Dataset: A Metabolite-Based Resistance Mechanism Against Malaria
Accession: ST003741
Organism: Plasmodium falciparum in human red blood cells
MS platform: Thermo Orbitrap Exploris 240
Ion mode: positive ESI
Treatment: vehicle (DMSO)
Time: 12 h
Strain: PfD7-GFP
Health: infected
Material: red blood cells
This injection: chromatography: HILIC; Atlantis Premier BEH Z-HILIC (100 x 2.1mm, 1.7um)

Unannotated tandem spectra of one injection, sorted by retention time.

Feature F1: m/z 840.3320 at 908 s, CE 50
654.353[10000]

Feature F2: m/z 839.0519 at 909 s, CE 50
110.071[10000]
120.081[4236]
129.103[4119]
405.091[2008]

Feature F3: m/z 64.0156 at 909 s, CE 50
46.249[9082]
57.659[10000]

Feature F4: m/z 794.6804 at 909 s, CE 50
84.081[10000]
110.072[9868]
129.102[7964]
438.256[6270]
659.497[6631]

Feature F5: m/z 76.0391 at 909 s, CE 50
42.076[8501]
47.746[7891]
52.038[7109]
64.795[6909]
76.039[10000]

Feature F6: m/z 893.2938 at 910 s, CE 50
494.656[3533]
631.593[4272]
654.365[4470]
750.435[4583]
767.443[10000]
866.508[5947]
888.362[4128]

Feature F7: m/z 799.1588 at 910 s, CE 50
553.315[7598]
587.941[6309]
647.555[7109]
654.356[10000]
749.431[7612]
799.161[9829]

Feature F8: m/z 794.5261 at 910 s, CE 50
456.260[10000]
499.835[9753]

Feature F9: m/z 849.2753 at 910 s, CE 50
2026.788[7622]
3042.961[8213]
5998.996[10000]

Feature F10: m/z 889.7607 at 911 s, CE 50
654.360[10000]

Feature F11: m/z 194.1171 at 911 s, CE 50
58.065[3677]
107.050[2428]
135.044[10000]
157.065[1628]
194.118[8213]

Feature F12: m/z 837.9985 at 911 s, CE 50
110.071[10000]
165.383[6230]
228.422[8550]
762.367[6157]

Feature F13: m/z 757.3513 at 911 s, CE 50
524.252[6247]
553.302[5916]
654.359[10000]
655.365[5657]

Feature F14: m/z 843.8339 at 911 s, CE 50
563.298[4915]
654.362[5293]
767.438[10000]

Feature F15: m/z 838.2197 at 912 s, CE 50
110.071[10000]
120.082[4106]
122.735[3396]
129.101[4553]
244.381[3406]

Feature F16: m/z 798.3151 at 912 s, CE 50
593.803[9165]
654.343[10000]

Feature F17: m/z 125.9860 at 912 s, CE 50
48.355[8882]
50.241[9067]
74.279[7891]
79.114[7676]
84.960[10000]

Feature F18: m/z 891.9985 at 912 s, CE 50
548.644[9616]
634.289[8888]
654.359[9656]
853.646[10000]
873.447[9926]

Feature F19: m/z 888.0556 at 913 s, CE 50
110.071[10000]
173.186[2566]
205.942[2421]
274.887[2791]

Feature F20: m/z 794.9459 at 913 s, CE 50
601.556[8408]
639.752[10000]
712.616[8574]

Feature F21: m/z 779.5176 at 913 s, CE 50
455.471[10000]

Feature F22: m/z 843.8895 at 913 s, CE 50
654.356[7065]
693.049[5400]
710.385[4861]
749.442[4648]
767.446[10000]
772.422[5415]
790.140[4995]
840.425[5015]

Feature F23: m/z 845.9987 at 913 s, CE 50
846.318[10000]
1016.953[9727]

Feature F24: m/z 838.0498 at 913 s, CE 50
110.072[10000]
120.081[4854]
123.125[4709]
791.411[4744]

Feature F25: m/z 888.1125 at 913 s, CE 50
110.071[10000]
120.081[4143]
129.101[2983]
131.976[2529]
168.893[3071]
238.883[2957]
461.967[3679]
598.451[2996]

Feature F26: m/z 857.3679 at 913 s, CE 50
672.301[9277]
719.937[10000]

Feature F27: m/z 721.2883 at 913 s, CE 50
706.065[10000]

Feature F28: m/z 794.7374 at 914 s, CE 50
110.071[10000]
133.641[5601]
150.452[4863]
187.663[4749]
228.435[6812]
474.159[4849]
526.958[5430]

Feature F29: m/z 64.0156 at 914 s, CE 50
43.486[8896]
45.103[9448]
50.652[10000]
61.102[8359]

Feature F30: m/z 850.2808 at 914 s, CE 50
456.945[9093]
554.272[10000]
